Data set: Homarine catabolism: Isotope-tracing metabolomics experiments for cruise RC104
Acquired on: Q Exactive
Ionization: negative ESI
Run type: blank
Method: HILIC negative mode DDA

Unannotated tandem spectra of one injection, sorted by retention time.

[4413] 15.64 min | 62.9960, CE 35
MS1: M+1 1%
62.9961 = 1.000
60.9919 = 0.006

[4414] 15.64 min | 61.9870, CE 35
61.9871 = 1.000
61.9952 = 0.315
60.9919 = 0.005

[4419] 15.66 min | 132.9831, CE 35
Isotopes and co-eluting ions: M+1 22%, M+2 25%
132.9832 = 1.000
74.9925 = 0.088
93.0001 = 0.032
91.0288 = 0.021
65.0133 = 0.017
106.0398 = 0.014
67.0289 = 0.007
82.0397 = 0.006

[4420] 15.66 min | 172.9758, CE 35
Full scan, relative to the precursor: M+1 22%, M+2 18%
132.9832 = 1.000
172.9760 = 0.803
74.9925 = 0.486
90.9701 = 0.176
154.9465 = 0.100
132.0556 = 0.085
154.9586 = 0.073
146.0349 = 0.069
65.0132 = 0.053
91.0289 = 0.040

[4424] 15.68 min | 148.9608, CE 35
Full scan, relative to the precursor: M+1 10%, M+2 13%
148.9608 = 1.000
74.9925 = 0.562

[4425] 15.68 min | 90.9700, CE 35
90.9701 = 1.000
74.9896 = 0.101
50.0024 = 0.027
75.9610 = 0.010

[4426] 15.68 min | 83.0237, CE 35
83.0238 = 1.000
65.0132 = 0.011
68.0003 = 0.006
65.9971 = 0.006

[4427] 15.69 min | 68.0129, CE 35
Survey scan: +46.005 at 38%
68.0129 = 1.000
50.0024 = 0.384
65.9972 = 0.022

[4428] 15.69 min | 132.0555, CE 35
132.0556 = 1.000
91.0288 = 0.999
67.0289 = 0.645
105.0445 = 0.348
81.0446 = 0.258
74.9925 = 0.170
65.0132 = 0.155
64.0180 = 0.085
90.0337 = 0.054
92.9999 = 0.047

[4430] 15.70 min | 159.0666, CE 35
78.9176 = 1.000
74.9925 = 0.895
106.0399 = 0.536
159.0667 = 0.448
132.0555 = 0.395
65.0133 = 0.374
118.9410 = 0.267
76.9901 = 0.212
118.0399 = 0.169
93.0526 = 0.154

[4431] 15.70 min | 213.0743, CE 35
213.0779 = 1.000
64.9690 = 0.205
149.1154 = 0.125
63.9612 = 0.099
147.0998 = 0.077
142.0041 = 0.050
141.0005 = 0.037
93.0526 = 0.037
136.0426 = 0.031
92.0492 = 0.030

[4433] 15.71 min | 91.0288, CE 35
91.0289 = 1.000
74.9896 = 0.475
50.0024 = 0.211
59.9660 = 0.061
64.0180 = 0.046
79.0311 = 0.041

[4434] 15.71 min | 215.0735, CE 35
215.0735 = 1.000
66.9648 = 0.198
148.9608 = 0.194
65.9570 = 0.122
149.1154 = 0.114
147.0997 = 0.082
144.0079 = 0.051
143.9995 = 0.049
174.9402 = 0.045
93.0527 = 0.039

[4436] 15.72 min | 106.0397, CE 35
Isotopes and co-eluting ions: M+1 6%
106.0398 = 1.000
65.0133 = 0.168
64.0180 = 0.111
79.0289 = 0.008

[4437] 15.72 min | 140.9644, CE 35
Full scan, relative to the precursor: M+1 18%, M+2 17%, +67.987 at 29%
74.9925 = 1.000
63.9611 = 0.050

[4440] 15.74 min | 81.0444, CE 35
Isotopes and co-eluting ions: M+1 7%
81.0445 = 1.000
65.0133 = 0.155
64.0179 = 0.053
66.9274 = 0.010
57.0862 = 0.008

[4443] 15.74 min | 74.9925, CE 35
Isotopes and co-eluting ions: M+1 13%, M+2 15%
74.9925 = 1.000

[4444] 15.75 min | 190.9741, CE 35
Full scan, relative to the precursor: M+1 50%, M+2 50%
190.9741 = 1.000
164.9386 = 0.084
90.9701 = 0.037
150.9585 = 0.028
132.9833 = 0.021
74.9925 = 0.006
108.0555 = 0.005

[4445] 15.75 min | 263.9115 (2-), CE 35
224.9422 = 1.000
237.9324 = 0.952
250.9088 = 0.637
259.9261 = 0.476
250.9217 = 0.418
215.9366 = 0.406
225.4426 = 0.310
250.4118 = 0.298
238.4314 = 0.226
216.4368 = 0.216

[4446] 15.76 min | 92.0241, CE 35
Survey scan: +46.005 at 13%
65.0133 = 1.000
92.0241 = 0.737
50.0024 = 0.062

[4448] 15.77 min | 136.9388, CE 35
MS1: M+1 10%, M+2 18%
136.9389 = 1.000
78.9578 = 0.008
93.0332 = 0.005

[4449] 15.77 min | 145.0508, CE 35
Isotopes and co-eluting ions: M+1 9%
118.0399 = 1.000
145.0509 = 0.311
100.9247 = 0.184
77.0133 = 0.134
65.0133 = 0.064
91.0294 = 0.055
103.0348 = 0.050
78.9849 = 0.049
54.9455 = 0.047
62.9355 = 0.045

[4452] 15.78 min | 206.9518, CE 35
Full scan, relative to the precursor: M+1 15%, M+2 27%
206.9518 = 1.000
132.9832 = 0.072
74.9925 = 0.015
148.9607 = 0.007
188.9416 = 0.005

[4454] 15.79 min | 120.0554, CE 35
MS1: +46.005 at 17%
120.0555 = 1.000
65.0132 = 0.037
94.9916 = 0.029
79.0291 = 0.027

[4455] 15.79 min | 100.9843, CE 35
74.9925 = 1.000
58.0285 = 0.482
56.9945 = 0.457
60.9917 = 0.253
69.0517 = 0.114
94.9004 = 0.108
58.0372 = 0.095

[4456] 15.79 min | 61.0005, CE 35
60.9918 = 1.000

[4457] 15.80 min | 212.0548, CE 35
64.9690 = 1.000
148.1122 = 0.603
63.9612 = 0.477
141.0005 = 0.427
146.0965 = 0.388
92.0493 = 0.295
136.0427 = 0.235
156.0115 = 0.219
134.0271 = 0.040
93.0332 = 0.037

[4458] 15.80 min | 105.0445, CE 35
105.0447 = 1.000
64.0181 = 0.273
65.0133 = 0.048
78.0337 = 0.037
100.9583 = 0.019

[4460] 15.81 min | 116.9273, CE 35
116.9273 = 1.000
99.9245 = 0.201
90.0085 = 0.043
73.0282 = 0.042
57.0333 = 0.007

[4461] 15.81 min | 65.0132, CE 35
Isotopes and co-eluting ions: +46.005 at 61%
65.0132 = 1.000
64.0054 = 0.023
64.9690 = 0.008

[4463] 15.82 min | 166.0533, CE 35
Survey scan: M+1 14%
166.0535 = 1.000
79.9561 = 0.466
124.0505 = 0.035
80.9639 = 0.033
82.0397 = 0.027
74.9925 = 0.026
97.0393 = 0.018
81.0444 = 0.016

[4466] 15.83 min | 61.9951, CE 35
61.9871 = 1.000
61.9952 = 0.321
60.9919 = 0.006

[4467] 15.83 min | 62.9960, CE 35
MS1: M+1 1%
62.9961 = 1.000

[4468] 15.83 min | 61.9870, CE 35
61.9871 = 1.000
61.9951 = 0.300
60.9919 = 0.005

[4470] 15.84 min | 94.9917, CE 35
76.9688 = 1.000

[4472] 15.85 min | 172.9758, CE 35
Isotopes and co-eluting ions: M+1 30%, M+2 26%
132.9832 = 1.000
172.9759 = 0.885
74.9925 = 0.485
90.9701 = 0.172
132.0556 = 0.097
154.9465 = 0.095
154.9586 = 0.090
146.0350 = 0.047
65.0132 = 0.047
91.0289 = 0.032

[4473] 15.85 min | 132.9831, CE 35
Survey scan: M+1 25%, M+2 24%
132.9832 = 1.000
74.9925 = 0.081
93.0000 = 0.033
65.0133 = 0.017
106.0398 = 0.013
91.0288 = 0.012

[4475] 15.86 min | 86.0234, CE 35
86.0235 = 1.000
75.6773 = 0.092
72.4148 = 0.090
75.6862 = 0.086
63.8267 = 0.085
75.6446 = 0.083
79.1218 = 0.081
59.8807 = 0.078
72.4313 = 0.075
53.6924 = 0.075

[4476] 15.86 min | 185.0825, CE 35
160.0507 = 1.000
74.9925 = 0.873
121.0508 = 0.450
132.9833 = 0.412
133.0397 = 0.377
65.0131 = 0.314
145.0511 = 0.178
81.0444 = 0.159
57.0497 = 0.147

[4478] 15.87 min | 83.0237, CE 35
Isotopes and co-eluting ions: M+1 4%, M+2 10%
83.0238 = 1.000
65.0133 = 0.012
68.0003 = 0.007
72.8975 = 0.005

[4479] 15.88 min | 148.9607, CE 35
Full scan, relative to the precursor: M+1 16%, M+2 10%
148.9608 = 1.000
74.9925 = 0.586

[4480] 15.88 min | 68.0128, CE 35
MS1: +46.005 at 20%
68.0129 = 1.000
50.0024 = 0.343
65.9973 = 0.031

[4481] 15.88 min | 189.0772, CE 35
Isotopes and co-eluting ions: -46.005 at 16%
148.9608 = 1.000
74.9925 = 0.225
132.9830 = 0.127
174.9402 = 0.093
147.0666 = 0.084
189.0775 = 0.068
106.0397 = 0.066
90.9702 = 0.064
65.0132 = 0.045
162.0663 = 0.042

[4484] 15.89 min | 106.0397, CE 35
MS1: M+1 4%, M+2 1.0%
106.0399 = 1.000
65.0133 = 0.145
64.0180 = 0.101
79.0290 = 0.010
59.9953 = 0.007
84.0154 = 0.006
87.8918 = 0.006

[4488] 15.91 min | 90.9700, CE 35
90.9701 = 1.000
74.9895 = 0.072
50.0024 = 0.032
64.0181 = 0.009

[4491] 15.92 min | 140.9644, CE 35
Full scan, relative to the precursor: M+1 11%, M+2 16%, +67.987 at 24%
74.9925 = 1.000
63.9612 = 0.039

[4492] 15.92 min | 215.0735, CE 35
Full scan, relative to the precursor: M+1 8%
215.0735 = 1.000
148.9609 = 0.232
66.9648 = 0.220
149.1155 = 0.121
65.9570 = 0.106
147.0997 = 0.079
143.9997 = 0.055
174.9404 = 0.051
144.0081 = 0.050
192.9512 = 0.041

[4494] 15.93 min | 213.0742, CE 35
213.0779 = 1.000
64.9690 = 0.206
149.1155 = 0.114
63.9612 = 0.094
147.0998 = 0.071
142.0041 = 0.047
93.0526 = 0.037
141.0005 = 0.036
92.0493 = 0.029
136.0427 = 0.027

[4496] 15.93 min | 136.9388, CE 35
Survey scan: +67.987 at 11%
136.9389 = 1.000
78.9577 = 0.011
93.0333 = 0.011
65.9973 = 0.006
79.9561 = 0.005

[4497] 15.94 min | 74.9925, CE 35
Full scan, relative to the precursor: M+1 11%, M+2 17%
74.9925 = 1.000

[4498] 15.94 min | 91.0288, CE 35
91.0289 = 1.000
74.9895 = 0.455
50.0024 = 0.188
64.0182 = 0.047
72.8988 = 0.043

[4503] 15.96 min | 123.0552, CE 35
81.0445 = 1.000
123.0553 = 0.896
82.0285 = 0.438
58.0286 = 0.169
65.0133 = 0.102
96.0442 = 0.097
95.0127 = 0.089
64.0180 = 0.079
60.9919 = 0.075
95.0601 = 0.067

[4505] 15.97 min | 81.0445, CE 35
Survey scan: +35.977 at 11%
81.0445 = 1.000
65.0132 = 0.188
64.0180 = 0.040
79.0810 = 0.013
77.1035 = 0.012
78.9577 = 0.010

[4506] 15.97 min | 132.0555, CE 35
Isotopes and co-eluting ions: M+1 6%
91.0288 = 1.000
132.0556 = 0.992
67.0289 = 0.710
105.0446 = 0.367
74.9925 = 0.261
81.0446 = 0.196
65.0133 = 0.183
64.0180 = 0.089
50.0023 = 0.070
77.0130 = 0.059

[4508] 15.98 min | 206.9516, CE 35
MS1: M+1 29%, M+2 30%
206.9518 = 1.000
132.9832 = 0.071
74.9926 = 0.011

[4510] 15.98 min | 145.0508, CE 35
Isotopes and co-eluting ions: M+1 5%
118.0399 = 1.000
145.0508 = 0.619
100.9246 = 0.279
77.0132 = 0.146
64.0180 = 0.072
110.9689 = 0.071
61.0388 = 0.069
109.1212 = 0.068
95.8912 = 0.065
99.0314 = 0.062

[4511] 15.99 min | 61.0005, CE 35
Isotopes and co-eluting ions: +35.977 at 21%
60.9918 = 1.000

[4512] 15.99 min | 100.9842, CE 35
74.9925 = 1.000
56.9945 = 0.772
58.0286 = 0.691
60.9918 = 0.265
63.9037 = 0.138
76.0460 = 0.132
51.9650 = 0.115

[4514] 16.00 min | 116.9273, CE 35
116.9273 = 1.000
99.9245 = 0.207
73.0283 = 0.044
90.0085 = 0.044
59.0126 = 0.008

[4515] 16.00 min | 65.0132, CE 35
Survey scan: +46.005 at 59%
65.0133 = 1.000
64.0054 = 0.029
64.9690 = 0.012
63.9613 = 0.005

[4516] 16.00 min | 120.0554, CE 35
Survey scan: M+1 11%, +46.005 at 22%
120.0555 = 1.000
94.9918 = 0.040
79.0288 = 0.031
65.0133 = 0.026
93.0081 = 0.022
61.9871 = 0.016
65.9972 = 0.014
108.9362 = 0.012

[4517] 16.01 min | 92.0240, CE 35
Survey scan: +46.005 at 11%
65.0133 = 1.000
92.0241 = 0.662
50.0024 = 0.055
51.0057 = 0.031

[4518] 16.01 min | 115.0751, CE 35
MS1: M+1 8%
115.0753 = 1.000
74.9925 = 0.525
73.0394 = 0.215
71.0490 = 0.123
71.0127 = 0.082
59.0127 = 0.076
61.0834 = 0.047
95.0185 = 0.044
77.0912 = 0.042

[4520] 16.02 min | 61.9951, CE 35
61.9871 = 1.000
61.9952 = 0.330
60.9919 = 0.007

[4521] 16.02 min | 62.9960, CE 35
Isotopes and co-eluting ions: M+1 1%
62.9961 = 1.000
60.9919 = 0.005

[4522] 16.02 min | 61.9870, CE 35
61.9871 = 1.000
61.9951 = 0.326

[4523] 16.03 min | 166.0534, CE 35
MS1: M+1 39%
166.0535 = 1.000
79.9561 = 0.514
124.0505 = 0.043
80.9639 = 0.035
82.0397 = 0.028
81.0446 = 0.027
74.9925 = 0.022
97.0392 = 0.021

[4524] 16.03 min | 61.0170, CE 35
60.9918 = 1.000

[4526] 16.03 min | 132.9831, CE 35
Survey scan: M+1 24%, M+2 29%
132.9832 = 1.000
74.9925 = 0.084
93.0001 = 0.037
65.0133 = 0.019
106.0397 = 0.014
91.0288 = 0.013
92.0321 = 0.007

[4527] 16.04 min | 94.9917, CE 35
76.9688 = 1.000
94.9917 = 0.129

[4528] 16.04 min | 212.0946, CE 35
64.9690 = 1.000
148.1121 = 0.598
63.9612 = 0.483
141.0005 = 0.435
146.0965 = 0.356
92.0493 = 0.274
136.0427 = 0.228
156.0115 = 0.197
93.0333 = 0.042
134.0272 = 0.031

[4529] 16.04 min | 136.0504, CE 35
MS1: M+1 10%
136.0506 = 1.000
118.0396 = 0.443
67.0289 = 0.399
106.0397 = 0.336
95.0238 = 0.263
63.9612 = 0.192
65.0131 = 0.184
96.0316 = 0.166
78.9576 = 0.154
109.0395 = 0.153

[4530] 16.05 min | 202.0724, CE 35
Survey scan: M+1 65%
175.0618 = 1.000
159.0667 = 0.595
202.0726 = 0.565
76.9901 = 0.524
175.9741 = 0.523
135.9816 = 0.458
132.0560 = 0.426
68.0623 = 0.414
128.9660 = 0.414
61.0279 = 0.399

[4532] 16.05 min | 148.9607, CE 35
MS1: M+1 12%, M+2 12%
148.9608 = 1.000
74.9925 = 0.532
106.0397 = 0.017

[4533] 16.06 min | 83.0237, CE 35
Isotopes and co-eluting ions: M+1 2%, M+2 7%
83.0238 = 1.000
65.0133 = 0.011
68.0003 = 0.009

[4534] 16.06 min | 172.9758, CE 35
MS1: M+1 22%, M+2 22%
132.9832 = 1.000
172.9760 = 0.946
74.9925 = 0.506
90.9701 = 0.168
132.0557 = 0.117
154.9465 = 0.099
154.9586 = 0.085
146.0348 = 0.064
91.0289 = 0.050
65.0132 = 0.046

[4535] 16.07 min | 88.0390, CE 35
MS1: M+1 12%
88.0392 = 1.000
83.9866 = 0.127
79.0849 = 0.111
69.8992 = 0.105

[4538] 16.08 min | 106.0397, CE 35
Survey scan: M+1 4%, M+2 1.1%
106.0398 = 1.000
65.0133 = 0.141
64.0180 = 0.096
79.0288 = 0.007

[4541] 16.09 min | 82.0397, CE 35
82.0398 = 1.000
65.9973 = 0.146
66.0085 = 0.075
64.0180 = 0.067

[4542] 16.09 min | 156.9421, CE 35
90.9701 = 1.000
93.0527 = 0.401
74.9925 = 0.159
130.0399 = 0.142
133.9841 = 0.089
92.0492 = 0.082
156.9429 = 0.047
65.0133 = 0.043
115.0290 = 0.038
79.9799 = 0.034

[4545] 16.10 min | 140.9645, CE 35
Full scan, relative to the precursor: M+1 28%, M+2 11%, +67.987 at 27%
74.9925 = 1.000
63.9611 = 0.045

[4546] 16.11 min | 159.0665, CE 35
78.9177 = 1.000
74.9926 = 0.951
106.0399 = 0.697
159.0667 = 0.671
132.0556 = 0.473
65.0133 = 0.456
118.0399 = 0.308
118.9408 = 0.194
76.9902 = 0.191
93.0527 = 0.160

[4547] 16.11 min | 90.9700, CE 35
90.9701 = 1.000
74.9896 = 0.099
50.0024 = 0.036
65.0132 = 0.008
70.9077 = 0.007

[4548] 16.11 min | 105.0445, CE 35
105.0446 = 1.000
64.0180 = 0.255
65.0133 = 0.057
78.0336 = 0.022
59.0163 = 0.017

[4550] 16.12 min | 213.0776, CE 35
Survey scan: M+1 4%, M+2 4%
213.0780 = 1.000
64.9690 = 0.208
149.1154 = 0.117
63.9612 = 0.100
147.0998 = 0.073
142.0040 = 0.046
141.0005 = 0.041
93.0526 = 0.038
136.0427 = 0.028
92.0493 = 0.027

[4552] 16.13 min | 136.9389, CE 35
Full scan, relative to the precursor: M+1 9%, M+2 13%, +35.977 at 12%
136.9389 = 1.000
78.9579 = 0.015
79.9561 = 0.009
93.0332 = 0.008
65.9972 = 0.007
88.0307 = 0.006
98.8537 = 0.006
109.0394 = 0.006
126.8779 = 0.006
117.0248 = 0.006

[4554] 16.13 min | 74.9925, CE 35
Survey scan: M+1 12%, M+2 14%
74.9925 = 1.000
59.9661 = 0.005

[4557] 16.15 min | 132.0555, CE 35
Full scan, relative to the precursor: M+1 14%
91.0289 = 1.000
132.0556 = 0.933
67.0289 = 0.702
105.0446 = 0.292
74.9925 = 0.267
81.0446 = 0.167
65.0133 = 0.133
93.0001 = 0.080
64.0181 = 0.064
58.0286 = 0.062

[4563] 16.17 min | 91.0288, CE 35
91.0289 = 1.000
74.9895 = 0.534
50.0024 = 0.245
59.9660 = 0.051
73.0110 = 0.046
69.9296 = 0.039
69.9321 = 0.035

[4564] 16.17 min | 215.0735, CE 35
215.0735 = 1.000
66.9648 = 0.240
148.9609 = 0.238
149.1155 = 0.141
65.9570 = 0.100
147.0998 = 0.077
174.9402 = 0.068
143.9995 = 0.041
144.0081 = 0.039
192.9510 = 0.036

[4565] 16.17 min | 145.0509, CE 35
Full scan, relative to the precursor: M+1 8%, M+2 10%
118.0398 = 1.000
145.0510 = 0.377
100.9247 = 0.254
101.0594 = 0.083
77.0133 = 0.071
100.0746 = 0.063
124.8411 = 0.061
78.9728 = 0.057

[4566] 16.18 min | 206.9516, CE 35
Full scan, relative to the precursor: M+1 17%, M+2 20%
206.9519 = 1.000
132.9833 = 0.069
74.9926 = 0.016

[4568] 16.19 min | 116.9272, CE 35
116.9273 = 1.000
99.9245 = 0.209
73.0281 = 0.032
90.0085 = 0.029
59.0126 = 0.007

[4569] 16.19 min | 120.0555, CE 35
120.0555 = 1.000
79.0288 = 0.042
65.0132 = 0.033
94.9916 = 0.024
93.0081 = 0.016
61.9870 = 0.014
105.0322 = 0.013

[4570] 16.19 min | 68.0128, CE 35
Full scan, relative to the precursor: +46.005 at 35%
68.0129 = 1.000
50.0024 = 0.364
65.9973 = 0.039

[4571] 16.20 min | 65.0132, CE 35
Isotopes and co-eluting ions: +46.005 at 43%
65.0133 = 1.000
64.0055 = 0.018

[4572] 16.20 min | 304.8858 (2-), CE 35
269.9019 = 1.000
278.9171 = 0.421
304.8865 = 0.271
270.4019 = 0.248
265.9171 = 0.245
264.9427 = 0.228
322.9333 = 0.213
252.9275 = 0.193
291.9082 = 0.192
238.9484 = 0.175

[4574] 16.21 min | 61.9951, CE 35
61.9871 = 1.000
61.9951 = 0.334
60.9918 = 0.006

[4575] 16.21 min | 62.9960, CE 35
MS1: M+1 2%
62.9961 = 1.000
60.9919 = 0.006

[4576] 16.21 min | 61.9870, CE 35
61.9871 = 1.000
61.9952 = 0.325

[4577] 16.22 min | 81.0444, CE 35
81.0445 = 1.000
65.0133 = 0.183
64.0180 = 0.057
78.9577 = 0.014

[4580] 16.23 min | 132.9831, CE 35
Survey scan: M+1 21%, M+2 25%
132.9832 = 1.000
74.9925 = 0.094
93.0001 = 0.034
106.0398 = 0.015
91.0288 = 0.012
65.0133 = 0.012
92.0321 = 0.006

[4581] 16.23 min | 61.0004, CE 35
60.9918 = 1.000

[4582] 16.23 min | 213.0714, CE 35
64.9690 = 1.000
149.1155 = 0.583
63.9612 = 0.477
147.0999 = 0.397
142.0041 = 0.239
141.0005 = 0.182
92.0493 = 0.161
136.0428 = 0.140
93.0527 = 0.137
157.0151 = 0.109

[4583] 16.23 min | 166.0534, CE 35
166.0535 = 1.000
79.9561 = 0.499
80.9639 = 0.050
124.0504 = 0.036
74.9925 = 0.032

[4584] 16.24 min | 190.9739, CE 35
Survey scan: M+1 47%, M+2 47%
190.9742 = 1.000
164.9385 = 0.086
90.9701 = 0.032
150.9584 = 0.028
132.9834 = 0.018
74.9925 = 0.007
76.9902 = 0.006
134.9809 = 0.005

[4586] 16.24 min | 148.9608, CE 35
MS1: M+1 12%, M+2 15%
148.9609 = 1.000
74.9926 = 0.554
106.0398 = 0.017

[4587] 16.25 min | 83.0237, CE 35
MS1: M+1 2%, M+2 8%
83.0238 = 1.000
65.0133 = 0.016
65.9973 = 0.007

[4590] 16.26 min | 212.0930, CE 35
64.9690 = 1.000
148.1122 = 0.595
63.9612 = 0.467
141.0005 = 0.399
146.0965 = 0.336
92.0493 = 0.267
136.0427 = 0.210
156.0116 = 0.179
93.0333 = 0.042
134.0271 = 0.032

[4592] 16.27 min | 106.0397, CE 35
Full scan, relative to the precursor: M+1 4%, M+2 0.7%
106.0398 = 1.000
65.0132 = 0.139
64.0180 = 0.102
79.0289 = 0.009
59.9952 = 0.006

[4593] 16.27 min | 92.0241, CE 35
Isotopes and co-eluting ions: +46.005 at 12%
65.0132 = 1.000
92.0241 = 0.613
50.0023 = 0.057

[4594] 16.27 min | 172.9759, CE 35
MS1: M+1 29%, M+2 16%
132.9832 = 1.000
172.9760 = 0.789
74.9925 = 0.444
90.9701 = 0.139
154.9466 = 0.083
154.9587 = 0.076
132.0556 = 0.064
146.0352 = 0.044
91.0288 = 0.038
133.9839 = 0.035

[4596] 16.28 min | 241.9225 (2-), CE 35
241.9227 = 1.000
74.9925 = 0.793
228.9331 = 0.700
215.9436 = 0.559
229.4333 = 0.327
202.9534 = 0.247
228.4454 = 0.137
216.4430 = 0.115
76.9901 = 0.111
250.4407 = 0.109

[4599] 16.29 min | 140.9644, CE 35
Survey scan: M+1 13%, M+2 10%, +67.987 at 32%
74.9925 = 1.000
63.9612 = 0.062

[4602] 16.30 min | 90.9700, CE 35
90.9701 = 1.000
74.9895 = 0.076
50.0024 = 0.027
59.9661 = 0.011
70.9433 = 0.009

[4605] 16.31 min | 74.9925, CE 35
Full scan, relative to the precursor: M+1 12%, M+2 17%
74.9925 = 1.000

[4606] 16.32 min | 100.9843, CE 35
74.9926 = 1.000
56.9946 = 0.399
58.0286 = 0.398
82.9263 = 0.132
57.0334 = 0.123
60.9920 = 0.122
58.9151 = 0.096
76.0232 = 0.091

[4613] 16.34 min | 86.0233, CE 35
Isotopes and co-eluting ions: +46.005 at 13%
86.0234 = 1.000
75.6398 = 0.100
72.4087 = 0.096
81.3294 = 0.094
62.6254 = 0.090
75.6764 = 0.089
82.8797 = 0.085
59.2643 = 0.083
65.6765 = 0.082
51.0944 = 0.074
